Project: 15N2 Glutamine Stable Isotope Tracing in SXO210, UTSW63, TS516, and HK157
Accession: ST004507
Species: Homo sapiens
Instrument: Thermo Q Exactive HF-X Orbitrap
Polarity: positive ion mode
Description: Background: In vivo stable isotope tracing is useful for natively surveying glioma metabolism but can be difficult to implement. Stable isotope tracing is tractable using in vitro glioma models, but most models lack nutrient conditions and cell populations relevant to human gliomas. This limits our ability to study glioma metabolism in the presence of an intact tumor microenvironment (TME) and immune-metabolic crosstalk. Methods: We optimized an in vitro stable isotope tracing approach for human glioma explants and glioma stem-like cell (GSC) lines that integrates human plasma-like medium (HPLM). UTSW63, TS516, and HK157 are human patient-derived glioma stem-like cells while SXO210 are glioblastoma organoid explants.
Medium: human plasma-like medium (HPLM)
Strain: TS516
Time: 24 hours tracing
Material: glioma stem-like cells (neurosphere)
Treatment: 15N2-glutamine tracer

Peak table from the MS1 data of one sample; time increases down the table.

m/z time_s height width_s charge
419.267 213 4.7e4 5 -
145.097 213 4.6e4 25 -
118.065 213 4.6e4 27 -
207.158 213 3.2e4 13 -
285.093 213 2.8e4 34 -
431.127 213 2.3e4 14 -
85.076 214 9.4e4 90 -
212.101 214 2.7e4 26 -
562.341 214 2.4e4 14 -
216.941 214 2.4e4 20 -
273.972 215 9.0e4 107 -
289.946 215 5.1e4 59 -
90.074 215 4.5e4 59 -
193.133 217 2.6e4 62 -
247.033 217 2.4e4 12 -
385.089 218 4.0e4 43 -
225.051 219 1.5e5 140 -
252.108 219 2.9e4 29 -
112.895 220 2.7e5 84 -
167.078 220 5.7e4 66 -
114.892 220 5.4e4 63 -
98.071 220 2.4e4 11 -
131.081 221 2.6e5 145 -
139.914 221 1.5e5 94 -
217.106 221 7.5e4 13 -
181.993 221 4.3e4 28 -
76.058 221 4.1e4 50 -
252.048 221 3.4e4 5 -
384.234 221 3.3e4 9 -
405.198 221 2.7e4 54 -
257.098 222 1.5e5 12 1
273.072 222 6.4e4 11 -
124.087 222 6.3e4 90 -
173.080 222 4.9e4 12 -
156.138 222 3.7e4 18 -
75.068 222 3.1e4 23 -
121.101 222 2.8e4 29 -
155.081 222 2.4e4 40 -
184.132 224 4.5e4 12 -
224.125 224 3.6e4 9 -
118.065 224 3.4e4 26 -
127.061 224 3.4e4 33 -
202.143 224 3.2e4 18 -
215.125 224 3.0e4 49 -
153.063 225 3.5e5 30 -
200.237 225 3.6e4 64 -
216.979 225 2.5e4 23 -
96.927 226 2.3e4 16 -
245.112 228 2.5e5 16 1
213.941 228 4.0e4 27 -
197.091 228 2.6e4 25 -
178.986 229 3.1e4 86 -
137.045 231 7.5e4 16 -
215.102 231 2.8e4 14 -
182.190 232 3.3e4 35 -
74.060 233 5.6e4 18 -
169.133 233 3.3e4 31 -
212.236 233 2.6e4 6 -
153.063 234 3.8e5 19 -
734.567 234 6.5e4 21 -
169.037 234 6.0e4 76 -
173.078 234 2.9e4 43 -
339.177 234 2.7e4 7 -
166.086 239 3.1e4 35 -
212.101 239 2.5e4 13 -
606.367 240 3.0e4 32 -
194.153 240 2.3e4 19 -
118.147 242 4.9e4 9 -
118.130 242 2.7e4 12 -
176.037 244 3.7e4 19 -
118.068 244 3.0e4 36 -
216.978 244 2.8e4 26 -
100.112 245 1.0e5 21 -
174.112 245 7.9e4 14 -
246.962 245 3.1e4 14 -
208.934 246 2.9e4 31 -
584.353 246 2.7e4 35 -
297.153 246 2.6e4 12 -
244.263 246 2.4e4 11 -
148.096 247 1.9e5 7 -
116.143 247 6.5e4 67 -
164.091 247 5.7e4 12 -
314.179 247 3.7e4 14 -
85.051 247 3.0e4 11 -
187.096 248 5.7e4 13 -
202.179 248 3.3e4 26 -
87.044 248 3.0e4 6 -
319.135 248 2.5e4 12 -
97.076 249 1.0e5 13 -
224.848 249 4.8e4 16 -
96.927 251 2.7e4 27 -
842.586 251 2.6e4 34 -
373.096 251 2.4e4 34 -
85.028 252 1.3e5 15 -
246.176 252 8.4e4 15 -
239.174 252 7.0e4 15 -
246.097 252 4.7e4 18 -
240.881 252 2.7e4 16 -
246.099 253 4.2e4 9 -
246.179 253 4.0e4 11 -
383.216 253 2.9e4 51 -
237.195 253 2.9e4 66 -
115.086 253 2.6e4 22 -
75.043 253 2.6e4 20 -
192.068 253 2.5e4 11 -
224.907 254 4.1e4 56 -
161.128 254 2.7e4 8 -
261.126 254 2.6e4 14 -
132.138 255 2.8e4 19 -
322.076 255 2.3e4 16 -
98.919 256 6.1e4 100 -
372.099 258 3.0e4 23 -
191.102 259 4.8e4 9 -
212.100 259 2.5e4 13 -
200.967 259 2.4e4 38 -
232.060 260 2.8e4 32 -
274.091 260 2.8e4 15 -
250.023 260 2.5e4 39 -
173.078 261 2.4e4 16 -
136.058 262 4.4e4 9 -
244.154 262 4.0e4 13 -
195.944 262 3.6e4 6 -
240.206 262 2.7e4 11 -
283.174 262 2.6e4 6 -
657.232 263 5.8e4 32 -
268.129 263 4.5e4 13 -
377.144 263 3.4e4 18 -
268.071 263 3.1e4 11 -
130.049 263 2.7e4 43 -
365.206 263 2.6e4 15 -
630.550 263 2.6e4 25 -
137.058 265 1.1e5 11 -
294.099 265 3.7e4 14 -
203.048 265 3.6e4 7 -
364.879 265 3.1e4 16 -
128.081 265 3.1e4 13 -
269.100 266 2.7e5 12 -
156.042 266 2.7e4 7 -
156.076 266 2.5e4 14 -
312.110 267 7.2e4 13 -
116.107 267 4.6e4 29 -
136.032 267 4.5e4 13 -
202.216 267 4.2e4 8 -
575.501 267 2.3e4 7 -
95.060 268 2.1e5 90 -
96.921 268 2.1e5 122 -
268.112 268 2.0e5 12 -
268.184 268 1.4e5 9 -
372.076 268 8.6e4 13 -
119.035 268 4.4e4 9 -
262.863 268 2.9e4 43 -
82.052 269 5.4e4 105 -
82.945 269 5.2e4 33 -
276.983 269 4.4e4 10 -
162.075 269 3.4e4 29 -
448.116 269 3.1e4 19 -
319.053 269 2.9e4 15 -
178.035 269 2.3e4 62 -
188.127 270 3.8e5 5 1
268.112 270 1.3e5 6 -
232.134 270 5.5e4 12 -
320.872 270 5.0e4 20 -
160.096 270 2.9e4 24 -
107.085 272 1.0e5 9 -
290.999 272 8.0e4 12 -
152.107 272 5.6e4 8 -
144.101 272 4.9e4 14 -
190.107 272 4.6e4 14 -
128.107 272 2.5e4 22 -
142.122 273 3.2e5 9 -
148.042 273 3.0e5 7 -
157.169 273 1.8e5 217 -
178.122 273 1.6e5 54 -
173.080 273 1.1e5 12 -
224.847 273 1.0e5 13 -
176.037 273 9.2e4 8 -
153.090 273 8.0e4 8 -
253.127 273 6.2e4 9 -
254.135 273 5.4e4 9 -
180.101 273 4.7e4 17 -
135.080 273 4.2e4 12 -
277.190 273 4.1e4 24 -
339.344 273 2.6e4 9 -
216.979 273 2.4e4 17 -
124.112 274 1.7e5 9 -
185.164 274 1.1e5 35 -
125.096 274 8.4e4 9 -
258.108 274 6.8e4 9 -
112.075 274 3.3e4 17 -
291.083 274 3.1e4 6 -
628.380 274 3.0e4 39 -
248.065 275 8.8e4 9 -
208.117 275 8.4e4 15 -
224.845 275 7.7e4 17 -
118.065 275 6.5e4 8 -
246.180 275 5.1e4 8 -
270.154 275 4.4e4 7 -
232.135 275 4.3e4 10 -
301.186 275 4.1e4 6 -
200.893 275 3.7e4 14 -
300.860 275 3.4e4 21 -
297.081 275 3.1e4 17 -
371.166 275 2.8e4 6 -
115.063 276 1.5e5 9 -
275.109 276 7.9e4 9 -
257.999 276 6.0e4 125 -
254.047 276 5.9e4 49 -
355.069 276 5.7e4 33 -
158.030 276 4.8e4 7 -
90.074 276 3.0e4 44 -
113.054 276 3.0e4 10 -
88.021 276 3.0e4 48 -
366.102 276 2.9e4 5 -
77.625 276 2.8e4 22 -
174.003 276 2.8e4 7 -
113.059 276 2.7e4 26 -
240.206 276 2.6e4 7 -
72.044 276 2.5e4 13 -
419.314 276 2.4e4 8 -
101.059 276 2.3e4 8 -
112.086 277 1.6e5 63 -
186.123 277 1.1e5 71 -
344.120 277 8.3e4 8 -
271.015 277 5.8e4 53 -
222.083 277 5.0e4 23 -
251.053 277 4.8e4 13 -
113.071 277 4.6e4 13 -
306.973 277 4.5e4 19 -
166.086 277 4.3e4 37 -
223.080 277 3.7e4 26 -
244.190 277 3.2e4 23 -
128.070 277 3.0e4 48 -
336.846 277 2.5e4 29 -
160.901 279 2.8e5 26 -
172.119 279 9.0e4 6 -
74.060 279 6.4e4 33 -
116.027 279 4.3e4 67 -
150.076 279 3.8e4 12 -
762.588 279 2.6e4 13 -
164.091 280 9.4e4 7 -
186.221 280 5.8e4 20 -
252.048 281 4.6e4 5 -
335.174 281 3.8e4 6 -
93.021 281 3.6e4 24 -
117.066 281 2.9e4 15 -
149.059 281 2.3e4 9 -
121.039 282 2.8e5 8 -
222.124 282 5.0e4 7 -
282.053 283 3.3e5 8 1
139.050 283 3.0e5 8 -
298.026 283 1.3e5 9 -
366.151 283 4.1e4 5 -
443.222 283 3.2e4 6 -
150.026 283 2.5e4 13 -
140.037 284 3.0e5 9 -
266.079 284 2.3e5 11 1
280.168 284 1.9e5 7 1
232.060 284 5.7e4 7 -
465.204 284 5.3e4 7 -
166.072 284 4.9e4 7 -
285.123 284 3.5e4 6 -
126.970 284 2.9e4 14 -
263.110 284 2.9e4 8 -
487.186 284 2.8e4 7 -
383.004 284 2.4e4 8 -
562.340 284 2.3e4 9 -
210.133 286 3.9e5 41 -
210.079 286 2.0e5 11 -
242.112 286 1.1e5 7 -
248.034 286 7.6e4 9 -
132.065 286 6.5e4 36 -
268.132 286 4.3e4 9 -
280.069 286 3.8e4 8 -
292.045 286 3.2e4 11 -
264.095 286 3.0e4 11 -
100.039 286 2.4e4 37 -
270.016 286 2.3e4 8 -
213.098 287 1.4e5 69 -
196.205 287 9.7e4 30 -
267.131 287 5.9e4 6 -
253.092 287 5.6e4 9 -
496.182 287 3.3e4 7 -
283.104 287 3.2e4 5 -
204.044 287 3.1e4 44 -
80.954 287 2.7e4 14 -
167.154 287 2.5e4 8 -
311.145 288 1.3e5 9 -
212.175 288 1.2e5 58 -
138.042 288 8.6e4 16 -
312.141 288 3.6e4 8 -
130.155 288 2.8e4 18 -
297.055 289 1.1e5 9 -
527.159 289 6.1e4 7 -
316.100 289 5.7e4 8 -
276.179 289 4.5e4 18 -
333.032 289 2.8e4 8 -
313.030 290 1.1e5 9 -
329.004 290 3.6e4 11 -
289.040 290 2.9e4 5 -
376.025 290 2.9e4 8 -
360.052 290 2.4e4 8 -
152.056 291 5.1e4 11 -
305.014 291 3.3e4 7 -
93.021 291 3.2e4 6 -
250.024 291 2.8e4 7 -
252.048 293 4.3e4 30 -
336.069 293 4.0e4 7 -
131.162 294 2.2e5 21 -
130.162 294 4.1e4 7 -
130.186 294 3.6e4 16 -
137.050 295 9.7e4 7 -
137.048 295 8.7e4 14 -
218.965 295 5.6e4 9 -
158.173 295 2.7e4 14 -
132.101 296 3.9e5 8 -
138.049 296 2.8e5 16 -
212.957 296 6.1e4 7 -
200.054 296 4.8e4 9 -
205.964 296 2.9e4 7 -
137.036 296 2.8e4 14 -
136.112 296 2.3e4 20 -
196.983 297 1.4e5 7 -
137.049 297 1.2e5 6 -
181.009 297 1.0e5 8 -
137.016 297 8.7e4 15 -
205.046 297 7.4e4 12 -
195.098 297 4.8e4 9 -
202.991 297 4.4e4 9 -
295.065 297 3.8e4 7 -
234.938 297 3.3e4 6 -
160.024 297 3.2e4 6 -
137.055 297 3.1e4 8 -
100.021 298 1.4e5 6 -
103.131 298 8.1e4 60 -
189.990 298 4.3e4 7 -
264.195 298 3.3e4 11 -
113.071 298 2.6e4 42 -
153.138 300 4.2e4 6 -
89.115 300 2.3e4 23 -
78.955 301 3.9e5 50 -
275.025 301 7.0e4 72 -
208.934 301 3.6e4 9 -
465.143 301 3.5e4 11 -
152.070 301 2.4e4 7 -
672.406 301 2.4e4 11 -
297.081 301 2.4e4 26 -
405.198 301 2.4e4 9 -
85.028 302 7.2e4 9 -
182.190 302 3.8e4 37 -
124.039 302 3.8e4 19 -
244.932 302 2.9e4 18 -
188.127 302 2.4e4 14 -
130.163 302 2.3e4 9 -
193.133 302 2.3e4 26 -
143.081 303 2.8e4 8 -
292.034 304 2.8e4 50 -
252.170 304 2.5e4 13 -
241.154 305 2.5e5 11 1
80.948 305 1.1e5 120 -
231.083 305 1.1e5 8 -
209.101 305 3.8e4 7 -
247.057 307 2.7e4 7 -
115.086 308 6.2e4 12 -
338.883 308 4.6e4 20 -
86.060 309 1.3e5 23 -
265.138 309 1.2e5 11 -
229.154 309 9.3e4 7 -
139.122 310 8.9e4 43 -
279.083 310 6.6e4 9 -
148.096 311 6.7e4 8 -
241.127 311 6.6e4 11 -
222.148 311 5.6e4 11 -
260.906 311 4.2e4 35 -
250.179 311 3.0e4 15 -
322.909 311 2.4e4 44 -
157.108 313 1.1e5 61 -
85.039 313 4.2e4 8 -
171.112 314 3.1e5 27 -
196.094 314 1.9e5 8 -
212.068 314 5.5e4 9 -
304.898 314 5.3e4 29 -
128.107 314 4.7e4 9 -
112.043 314 4.6e4 6 -
148.961 314 3.4e4 11 -
116.107 314 2.8e4 40 -
127.123 314 2.6e4 20 -
156.101 315 9.5e4 8 -
139.075 315 4.0e4 7 -
112.041 315 3.2e4 9 -
236.163 315 3.1e4 14 -
112.094 315 2.9e4 9 -
314.145 315 2.9e4 21 -
132.987 316 7.1e4 8 -
174.112 316 6.6e4 7 -
114.893 316 3.3e4 40 -
322.076 316 2.6e4 21 -
130.050 316 2.4e4 33 -
165.050 317 2.2e5 14 -
272.061 317 8.7e4 6 -
95.024 317 6.8e4 9 -
